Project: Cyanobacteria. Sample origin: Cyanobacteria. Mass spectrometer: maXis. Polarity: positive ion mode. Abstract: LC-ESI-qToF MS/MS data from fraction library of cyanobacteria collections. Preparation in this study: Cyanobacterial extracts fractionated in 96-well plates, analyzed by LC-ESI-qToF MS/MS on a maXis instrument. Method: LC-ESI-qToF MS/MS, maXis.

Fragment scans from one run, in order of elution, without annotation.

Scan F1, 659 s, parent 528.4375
142.9362; 46
142.9631; 28
158.9579; 22
185.8960; 36
200.1004; 28
226.9442; 73
234.2265; 28
251.2575; 41
253.2268; 28
254.8924; 32
262.2501; 28
270.2764; 32
272.1827; 30
276.2300; 27
282.2733; 25
308.2524; 27
326.8712; 30
362.9316; 28
375.2552; 31
375.9187; 38
440.4274; 29
485.3469; 30
489.3365; 27
494.4305; 26
513.4521; 28
524.4267; 26
525.2155; 30
525.6068; 27
526.3091; 25
526.3678; 36
526.5085; 78
526.8224; 34
528.4385; 100

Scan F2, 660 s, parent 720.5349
142.9345; 14
200.9572; 7
226.9467; 17
302.1846; 9
303.9622; 8
310.2824; 7
312.2312; 9
374.2263; 7
374.2995; 10
410.4550; 7
430.9180; 10
442.2252; 7
447.9084; 7
467.2651; 16
470.2895; 8
480.5136; 9
481.5176; 7
489.3627; 9
509.5966; 7
519.4203; 8
520.2961; 7
562.5005; 7
570.4874; 8
585.8639; 10
634.4178; 8
651.4856; 9
667.5093; 7
717.3898; 8
717.5304; 8
717.5690; 9
717.8090; 10
718.4084; 9
718.4652; 13
718.5355; 16
718.8064; 30
720.5371; 100

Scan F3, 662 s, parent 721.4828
138.0515; 7
142.9385; 8
154.0482; 6
158.9658; 6
206.1255; 7
226.9448; 12
227.9608; 10
233.1831; 6
283.2258; 12
285.2039; 5
313.1750; 6
337.2746; 6
346.7922; 6
441.2438; 14
447.3301; 6
447.9046; 11
467.2592; 10
468.2747; 12
480.1873; 6
495.2935; 26
502.4116; 8
508.5875; 6
521.3051; 6
537.9319; 6
558.3834; 6
587.4365; 6
652.4930; 6
655.3478; 8
683.5258; 6
685.4384; 9
717.7979; 7
718.5276; 16
718.8193; 32
719.5032; 16
719.8212; 16
721.4849; 100

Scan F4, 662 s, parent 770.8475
158.9644; 19
169.0973; 14
214.1460; 13
219.0406; 12
223.0858; 12
226.9507; 100
243.0879; 13
263.1253; 14
285.2139; 12
313.1856; 14
337.2661; 12
347.2297; 12
358.3473; 15
362.9282; 36
363.9467; 14
377.2401; 14
430.9104; 29
433.2149; 14
491.2596; 46
492.2565; 22
493.2741; 23
498.9051; 35
521.3049; 64
539.2298; 12
566.8900; 24
567.9100; 12
634.8643; 21
636.4232; 30
637.4235; 16
704.4209; 39
704.4828; 15
706.4282; 13
726.3461; 12
767.5812; 20
768.5043; 14
768.6459; 17

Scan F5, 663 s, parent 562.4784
97.0825; 2
127.1490; 1
132.0863; 2
142.9380; 6
157.0919; 3
158.9673; 2
208.2025; 2
226.9489; 2
262.2377; 2
287.1471; 3
291.2830; 2
320.8616; 2
352.8491; 1
362.9248; 3
393.2723; 2
425.3922; 2
430.9236; 3
432.2836; 2
445.7491; 2
520.5698; 2
525.2958; 4
526.8280; 2
530.2599; 2
541.4509; 2
542.4592; 2
545.4505; 2
548.4995; 2
548.5362; 1
558.5650; 2
559.3874; 2
559.4672; 4
560.3279; 2
560.3911; 4
560.4654; 8
560.5615; 3
562.4813; 100

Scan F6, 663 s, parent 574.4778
142.9387; 9
164.9254; 6
233.1134; 5
233.1833; 4
277.1410; 5
315.1982; 10
424.1985; 6
450.3247; 5
454.2439; 6
499.2984; 9
504.4391; 3
505.4390; 4
509.7640; 5
530.5328; 4
531.5394; 5
537.2803; 3
538.2970; 5
551.3975; 5
556.4680; 8
562.9174; 5
571.0420; 5
571.3875; 7
571.4528; 5
571.5048; 6
571.5780; 8
572.4604; 8
572.5086; 4
572.5462; 4
572.5963; 4
574.4808; 100

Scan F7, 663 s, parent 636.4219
140.1148; 6
142.9390; 10
151.0713; 6
158.9612; 7
164.9197; 10
179.0622; 7
186.0430; 7
205.1951; 7
211.0699; 6
226.9541; 18
309.2532; 6
310.1464; 7
315.1861; 6
353.2791; 5
362.9247; 19
363.9344; 5
379.1924; 6
390.3097; 6
396.2188; 15
404.3176; 6
430.9114; 11
438.2423; 7
439.2333; 10
498.8993; 11
531.3996; 6
561.4545; 5
566.8721; 6
570.4470; 6
599.3834; 5
620.6682; 6
633.4152; 16
633.4641; 9
634.1436; 6
634.4214; 10
634.4918; 6
636.4258; 100

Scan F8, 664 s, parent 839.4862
94.0280; 7
196.1703; 8
226.9521; 27
232.9038; 7
266.1912; 7
281.0646; 7
323.2046; 7
390.2525; 7
392.3374; 7
422.3312; 7
430.9213; 16
465.2885; 7
469.2725; 8
491.2566; 16
492.2628; 8
497.3346; 7
521.4466; 7
563.5031; 8
566.8923; 22
634.8868; 11
636.4155; 21
702.8629; 19
704.8743; 7
769.4384; 7
770.5592; 8
770.8513; 8
771.5040; 100
772.5082; 36
773.4968; 13
774.5487; 12
835.4547; 7
835.5596; 7
835.7234; 8
836.5594; 9
837.5621; 9
837.6529; 9

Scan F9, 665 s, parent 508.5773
66.8971; 3
116.9850; 2
142.9371; 3
172.9886; 2
216.7956; 2
226.9490; 3
254.2891; 2
256.2558; 3
256.3004; 2
257.2624; 5
270.3158; 3
284.2934; 4
284.3370; 2
304.1497; 2
335.2038; 3
359.1461; 2
366.9011; 2
377.1044; 3
385.1118; 2
389.2991; 2
397.1968; 2
402.4182; 2
437.2587; 2
441.2969; 3
456.4218; 2
471.7974; 2
475.8222; 2
491.4699; 2
505.3817; 2
506.3385; 3
506.4292; 3
506.5170; 2
506.5686; 2
508.5790; 100

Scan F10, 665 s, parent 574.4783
109.0868; 5
142.9403; 3
142.9631; 4
215.1226; 4
226.9520; 4
257.1887; 5
264.1488; 5
301.1668; 4
309.8655; 5
315.2019; 10
316.1864; 4
341.9533; 3
367.0345; 5
409.1417; 6
459.3136; 4
459.4672; 4
504.4416; 4
505.4448; 4
507.1468; 2
524.4360; 4
529.3564; 3
530.5222; 3
531.5244; 3
532.3051; 5
532.5334; 7
537.2924; 7
545.4449; 3
554.5094; 5
567.8051; 5
571.4532; 4
571.5557; 3
572.3528; 3
572.4271; 3
572.4761; 3
574.4774; 100

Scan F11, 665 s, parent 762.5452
139.0799; 5
159.1388; 4
164.9226; 4
186.0698; 4
198.0785; 4
200.9583; 5
203.1698; 5
210.9278; 4
226.9501; 4
337.3024; 5
348.2943; 10
348.8929; 5
355.1965; 4
361.2388; 4
362.9317; 4
404.4010; 4
430.3318; 4
438.2748; 4
462.2958; 4
477.4038; 4
494.5616; 7
516.2954; 4
522.2368; 4
545.4310; 4
567.3783; 4
586.4088; 4
620.4094; 5
634.4633; 4
694.4806; 4
758.6182; 7
759.4832; 4
759.6246; 4
760.5052; 10
760.5654; 8
760.6266; 4
762.5483; 100

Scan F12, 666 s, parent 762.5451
95.0845; 6
97.0999; 4
158.9718; 6
164.9254; 4
212.9241; 5
220.9355; 5
226.9452; 4
245.1244; 5
252.8701; 5
277.1537; 4
298.2705; 5
316.2217; 4
331.1602; 4
340.1852; 4
342.3214; 8
347.2181; 4
354.9189; 5
445.2315; 4
462.8522; 4
480.3011; 8
480.3554; 4
483.2445; 5
488.7775; 4
509.5609; 4
511.2699; 4
522.5945; 7
556.4561; 5
569.6893; 5
582.4980; 5
682.4119; 4
697.5364; 6
741.5833; 5
759.5092; 10
759.7091; 6
760.7782; 4
762.5461; 100

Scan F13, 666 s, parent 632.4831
142.9357; 12
150.0672; 13
154.0431; 13
158.9651; 24
164.9251; 29
166.1030; 11
196.0612; 13
200.0948; 11
207.0435; 12
226.9525; 47
226.9969; 11
240.2195; 15
261.1844; 13
275.1647; 15
288.2603; 12
294.8636; 11
313.2627; 13
315.1905; 11
320.2303; 11
323.1432; 11
362.9275; 42
374.3189; 15
380.2842; 12
395.1684; 13
396.2118; 19
425.2108; 12
430.9158; 32
498.9003; 17
557.4095; 15
563.4897; 14
615.8864; 11
616.4464; 12
629.4747; 17
629.8942; 12
630.5171; 21
632.4836; 100

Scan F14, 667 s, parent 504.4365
185.8852; 36
196.9819; 31
200.8078; 34
252.8754; 32
256.2610; 35
256.3025; 19
284.2933; 26
295.2396; 30
298.8621; 29
301.1781; 42
320.8568; 18
340.3541; 26
346.7769; 29
371.1666; 38
389.8451; 29
389.8726; 31
408.4173; 31
432.3738; 30
461.3593; 24
501.3320; 26
502.2014; 26
502.3485; 50
502.3942; 23
502.4971; 25
504.4341; 100

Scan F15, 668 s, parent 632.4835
90.9727; 20
142.9380; 44
158.9630; 41
206.0907; 20
209.1364; 21
210.1017; 22
226.9507; 48
227.0507; 22
227.9693; 24
237.1106; 32
263.0854; 22
263.1855; 22
305.1708; 39
307.1978; 21
322.2634; 27
349.1937; 22
360.2177; 33
362.9274; 100
366.3367; 24
385.2995; 25
396.2081; 30
405.3096; 43
412.3401; 24
430.9151; 48
438.2494; 30
498.9020; 35
593.4807; 21
594.5016; 23
598.3832; 24
622.6366; 24
628.4808; 21
629.4030; 20
629.4913; 22
630.4539; 41
630.5119; 32
632.4791; 58

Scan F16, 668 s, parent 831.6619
181.1187; 28
183.0521; 25
220.1107; 24
225.1114; 27
237.1106; 29
251.1217; 25
252.0972; 24
337.1814; 33
363.2512; 28
373.1143; 24
388.3058; 26
392.2141; 26
407.2473; 24
409.2822; 28
435.7447; 27
461.3201; 25
491.3547; 24
546.4767; 28
558.4575; 23
575.4420; 25
578.4155; 23
579.3097; 26
625.3563; 49
626.3521; 49
723.6383; 26
729.5702; 38
762.5494; 39
763.5484; 36
811.3515; 24
827.6353; 36
828.5918; 49
828.6551; 33
829.5024; 36
829.6029; 50
830.0764; 25
831.6613; 100

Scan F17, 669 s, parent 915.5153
235.1928; 6
270.1569; 8
350.2133; 7
362.9318; 7
368.8971; 7
405.3174; 7
406.3318; 7
407.2752; 7
413.1404; 6
463.4341; 7
473.7354; 8
494.5656; 24
495.5715; 8
530.4644; 7
536.8831; 7
543.2882; 21
543.4888; 8
544.2902; 8
545.3060; 20
583.2851; 8
599.2059; 7
599.4788; 7
617.4452; 7
649.4532; 7
804.3702; 7
847.0552; 9
847.5327; 100
848.5369; 57
849.4370; 8
849.5345; 17
850.5398; 15
869.4946; 14
896.6392; 7
911.5917; 8
913.5844; 7
915.5238; 9

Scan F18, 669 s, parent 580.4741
118.0679; 8
142.9385; 21
147.1144; 7
151.1442; 8
164.9198; 14
208.2047; 7
226.9567; 16
254.2791; 16
255.1463; 6
279.1989; 6
282.3136; 7
283.3239; 7
285.2871; 7
310.8854; 7
327.2091; 7
339.1796; 7
354.3300; 7
370.2248; 6
379.9112; 7
420.8300; 7
442.3059; 7
492.5463; 19
511.2914; 6
511.3274; 6
518.4677; 6
519.3290; 6
537.2955; 18
537.4966; 7
538.2947; 15
545.5928; 7
548.5302; 8
550.4572; 6
559.3935; 7
577.3770; 8
577.5635; 7
580.4700; 100

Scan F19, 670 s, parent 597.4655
158.9640; 17
171.0097; 8
190.1231; 7
198.2211; 7
199.1441; 7
212.9198; 9
226.9499; 19
228.1495; 7
241.1115; 8
250.1164; 8
282.3197; 7
294.9486; 8
303.2059; 7
312.3217; 8
339.1923; 15
340.3624; 9
354.2887; 9
362.9220; 11
430.9052; 8
451.3201; 8
492.5596; 7
499.4657; 7
530.4554; 10
531.4458; 12
532.5062; 10
538.5861; 8
551.7047; 9
559.5442; 9
574.9977; 8
576.3803; 8
594.6689; 14
595.3438; 8
595.3826; 9
595.4574; 10
595.6386; 9
597.4672; 100

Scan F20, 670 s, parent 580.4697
141.0680; 2
142.9374; 13
143.9457; 2
164.9169; 5
179.1125; 2
187.1492; 2
193.1072; 2
195.1315; 2
282.3151; 3
283.3143; 2
308.9063; 3
378.8922; 2
379.3030; 2
442.8787; 2
511.2847; 2
531.3274; 2
531.3916; 2
537.2952; 11
538.2994; 3
539.3448; 2
540.2142; 3
540.3041; 2
541.2864; 2
547.8322; 2
548.2515; 2
548.8528; 2
562.4854; 6
563.3793; 2
563.4864; 3
576.2880; 2
577.3917; 4
577.8713; 2
578.3508; 3
578.6312; 2
578.6774; 2
580.4713; 100

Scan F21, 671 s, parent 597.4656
133.0853; 5
142.9393; 5
164.9208; 9
165.1348; 6
166.9275; 6
176.1019; 5
226.9537; 7
262.2147; 6
271.1921; 5
283.2623; 5
292.8676; 7
293.1913; 5
294.9422; 7
315.1922; 4
333.2716; 6
340.1922; 6
341.2089; 4
362.9229; 3
414.7812; 5
422.4246; 5
430.9100; 4
432.9245; 6
463.1961; 4
492.5499; 12
530.4504; 5
555.3534; 5
579.4985; 5
594.4185; 5
594.4582; 5
594.5552; 6
594.6190; 6
595.4537; 10
595.4892; 8
595.9082; 5
597.4714; 100

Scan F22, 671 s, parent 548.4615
94.0745; 4
142.9409; 4
149.0936; 4
159.1187; 4
162.9400; 3
179.1818; 4
188.1553; 4
193.1957; 4
228.9563; 3
250.2742; 3
275.2422; 3
278.2450; 4
284.2464; 4
294.1771; 3
306.1433; 3
321.8708; 4
323.1754; 3
324.1494; 4
338.1876; 4
448.8549; 4
464.5238; 3
478.5700; 4
497.4536; 4
501.4301; 3
502.4668; 4
503.4734; 4
509.5340; 5
510.8152; 4
511.2806; 4
529.4580; 3
532.4727; 5
533.4782; 4
545.3688; 9
545.4712; 3
546.3653; 4
548.4639; 100

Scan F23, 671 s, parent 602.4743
133.0578; 8
150.0631; 10
164.9208; 44
178.0513; 7
205.0847; 8
226.9534; 20
233.1738; 9
235.1230; 7
239.1195; 7
282.3102; 7
293.1349; 9
294.9226; 8
304.2609; 7
323.1837; 7
337.1854; 7
345.1851; 9
362.9290; 14
374.3075; 8
390.2910; 9
404.2489; 8
404.3089; 14
434.3352; 11
447.3128; 7
463.3577; 7
520.5734; 10
537.2970; 9
540.4722; 8
557.3956; 7
560.4824; 7
598.5396; 8
599.4813; 8
599.7089; 7
600.3396; 15
600.4842; 8
600.8743; 8
602.4765; 100

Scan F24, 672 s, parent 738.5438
142.9414; 8
164.9172; 14
206.1933; 9
216.9241; 9
226.9496; 21
232.9064; 10
275.2479; 9
283.1461; 11
287.2738; 9
326.9569; 9
348.3012; 9
362.9324; 11
429.2291; 9
430.9187; 16
445.2935; 11
463.2924; 8
469.9090; 8
495.5471; 12
523.6147; 8
532.3681; 9
536.2930; 9
596.4754; 10
606.4379; 9
639.5656; 8
645.2458; 10
655.4990; 8
662.4937; 9
672.5121; 9
673.2924; 14
694.6049; 10
695.5074; 8
720.4605; 11
735.4725; 9
735.9717; 9
736.4976; 17
738.5466; 100

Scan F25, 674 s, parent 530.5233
105.0687; 8
111.1104; 7
134.0998; 8
147.1194; 7
158.9631; 6
173.1247; 7
174.0924; 6
226.9500; 39
250.2458; 6
252.2302; 7
354.2325; 6
403.2330; 6
473.4112; 7
479.4702; 10
485.3733; 7
491.4519; 5
514.4473; 7
526.9595; 10
527.3980; 10
527.5948; 8
528.4391; 96
528.5432; 11
530.5247; 100

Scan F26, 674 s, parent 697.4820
138.0911; 8
226.9441; 7
353.1924; 9
362.9255; 7
395.2267; 7
430.9130; 7
439.5006; 7
445.2987; 9
470.2932; 6
471.3867; 9
473.0692; 7
494.2668; 8
529.2465; 7
564.0786; 7
587.5129; 6
600.5181; 7
605.4397; 7
608.4013; 7
615.3184; 7
629.4970; 6
631.2837; 8
633.5261; 8
637.4446; 7
649.3033; 7
653.5704; 6
693.4929; 8
694.4197; 7
694.4997; 7
695.5124; 10
695.5492; 5
697.4836; 100

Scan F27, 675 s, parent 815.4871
285.2420; 3
469.2781; 17
519.2943; 10
520.2995; 5
747.5015; 100
748.5049; 50
749.5049; 11
769.4790; 6
815.4984; 3

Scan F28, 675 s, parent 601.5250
153.1256; 3
164.9245; 7
179.0885; 4
191.0741; 4
208.1304; 4
226.9490; 3
234.1717; 3
235.1352; 5
275.1990; 5
319.2161; 4
332.2151; 4
361.1972; 3
421.8807; 5
436.3270; 3
437.3587; 4
459.2065; 3
503.1118; 5
520.2965; 4
531.4513; 4
536.4598; 4
586.4426; 4
598.4715; 3
598.5618; 3
598.9014; 4
599.3478; 3
599.4000; 4
599.4474; 5
599.4930; 3
599.6553; 4
601.5273; 100

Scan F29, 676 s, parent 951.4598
126.0939; 6
158.9612; 5
171.0845; 6
187.1084; 6
226.9479; 8
281.0575; 12
299.0647; 9
315.2599; 6
441.2938; 7
469.2812; 15
479.0753; 6
499.3599; 6
509.2692; 8
528.4456; 5
531.5294; 5
541.3019; 5
559.2824; 12
587.4456; 5
599.4360; 6
643.3882; 6
674.3924; 6
698.5148; 5
727.5637; 5
747.5017; 100
748.0583; 5
748.5069; 42
749.5089; 7
769.4802; 18
770.4888; 6
877.6117; 5
883.2925; 6
905.4570; 23
906.4506; 11
907.4482; 6
949.7031; 8
951.4729; 9

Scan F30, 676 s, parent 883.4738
147.0036; 3
436.8968; 3
448.3044; 4
469.2776; 11
471.2745; 3
519.2924; 7
747.5038; 100
748.5056; 37
749.5092; 15
750.5147; 6
879.5866; 5
881.5801; 5

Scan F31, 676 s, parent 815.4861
469.2741; 10
519.2914; 4
747.4996; 100
748.5021; 37
749.5051; 11
750.5105; 4
769.4785; 6
770.4873; 4
815.4897; 4

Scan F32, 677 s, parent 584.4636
129.0609; 5
197.0764; 8
331.2463; 5
446.3776; 7
522.9406; 6
537.5837; 5
541.3051; 9
547.2391; 7
564.4695; 6
565.5198; 6
576.1001; 5
581.4758; 5
581.5540; 4
581.6329; 5
582.2806; 5
582.4128; 5
582.4860; 7
582.5770; 6
582.6171; 7
584.4622; 100

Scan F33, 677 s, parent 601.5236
142.9342; 6
158.9601; 7
164.9183; 15
191.1149; 6
200.9568; 10
223.0909; 7
226.9473; 8
319.2151; 7
333.1726; 6
333.2271; 8
348.2750; 9
388.3169; 6
400.8295; 8
547.2857; 6
557.3940; 6
572.4703; 6
586.4843; 8
597.5645; 6
598.3959; 4
598.5512; 6
598.6061; 6
598.6743; 6
599.3685; 7
599.4578; 5
601.5246; 100

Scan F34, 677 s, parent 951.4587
158.9645; 15
165.1292; 7
191.0268; 8
212.2097; 8
226.9561; 7
243.0777; 7
267.1683; 7
299.0678; 9
309.1049; 8
311.9282; 7
323.1979; 8
337.2393; 8
339.1902; 7
342.8805; 8
372.2299; 7
509.2700; 14
521.3125; 7
522.6130; 8
539.3063; 8
542.1666; 7
558.8375; 8
559.2822; 13
560.2772; 10
629.1386; 8
671.3392; 8
747.4984; 100
748.5082; 56
749.5110; 17
769.4807; 19
770.4826; 17
771.4790; 7
815.4848; 13
817.5187; 9
905.4575; 25
906.4713; 11
949.1851; 8

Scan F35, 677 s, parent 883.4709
343.1680; 3
415.2139; 3
462.3630; 4
469.2718; 4
519.2880; 5
633.7950; 7
640.4062; 3
747.5004; 100
748.5046; 44
749.5005; 19
750.5093; 4
751.5030; 4
795.5995; 6
880.5704; 3
880.6352; 4

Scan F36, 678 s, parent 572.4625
109.0661; 1
142.9419; 1
146.1243; 1
151.1103; 1
153.0814; 1
160.9519; 1
226.9522; 1
238.1359; 1
245.2245; 1
259.0244; 1
272.8830; 1
304.1328; 1
316.1921; 1
317.2068; 1
320.1060; 1
320.2565; 2
322.9647; 1
430.1506; 1
437.2342; 1
475.2988; 1
514.2538; 1
527.4077; 1
528.3134; 1
528.3592; 1
540.3998; 1
551.4911; 1
552.4961; 1
569.3887; 2
569.4557; 2
570.0455; 1
570.3159; 1
570.3870; 4
570.4614; 2
570.5538; 1
570.8499; 1
572.4667; 100

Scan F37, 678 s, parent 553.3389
117.0712; 4
142.9360; 4
243.2105; 7
260.2378; 5
261.2405; 5
276.2800; 4
278.2586; 4
279.1956; 3
420.8148; 3
441.2168; 13
497.2790; 100
498.2814; 23
499.2936; 10
508.5499; 5
532.4705; 17
533.4730; 9
534.4731; 5
549.9590; 3
550.4861; 6
551.3753; 4
551.4609; 5
551.6382; 4

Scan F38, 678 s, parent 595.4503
158.9650; 15
163.1460; 7
164.9164; 7
165.9237; 8
172.0633; 6
226.9492; 11
228.9596; 6
235.1198; 7
238.7352; 9
253.8769; 8
255.1120; 7
294.9391; 9
312.3268; 15
313.2719; 7
320.8705; 8
322.2712; 8
341.2070; 8
362.9375; 7
385.1574; 7
388.8530; 7
388.8991; 6
441.2158; 11
493.5543; 7
494.5684; 6
497.2811; 100
498.2810; 40
499.2881; 13
553.3385; 9
554.3492; 7
574.4982; 7
575.6133; 6
592.4001; 9
592.4584; 11
592.8809; 7
593.5488; 10
595.4557; 61

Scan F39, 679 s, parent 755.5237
142.9324; 9
205.1151; 9
207.0294; 9
208.2053; 7
216.9219; 8
224.1424; 7
226.9502; 8
231.2118; 8
251.1222; 9
285.8025; 9
299.2032; 7
317.1253; 7
321.2537; 7
364.2642; 8
415.2114; 8
436.8639; 8
487.3403; 7
489.1655; 7
530.2274; 8
535.3315; 8
538.4120; 7
553.4232; 8
575.5005; 8
603.5125; 7
604.4418; 7
616.3812; 13
711.3873; 12
737.6491; 8
752.5724; 9
752.8026; 7
753.4058; 7
753.5150; 13
753.5685; 9
753.6072; 14
753.9881; 10
755.5323; 100

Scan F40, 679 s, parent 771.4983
109.1015; 5
158.9651; 6
226.9520; 16
243.0836; 3
275.2060; 3
279.1891; 3
290.1935; 3
313.2766; 4
315.2796; 3
336.2947; 3
362.9366; 4
369.2576; 3
430.9173; 8
493.2722; 5
495.2919; 11
496.2968; 3
497.3080; 11
497.7562; 3
498.3108; 11
498.9089; 9
515.2587; 7
519.2963; 5
566.8875; 5
633.3968; 3
634.4039; 5
634.8853; 5
636.4220; 7
672.5131; 3
702.8657; 3
767.5349; 3
768.5225; 8
768.5962; 9
769.4882; 5
769.5740; 5
769.6905; 3
771.5008; 100
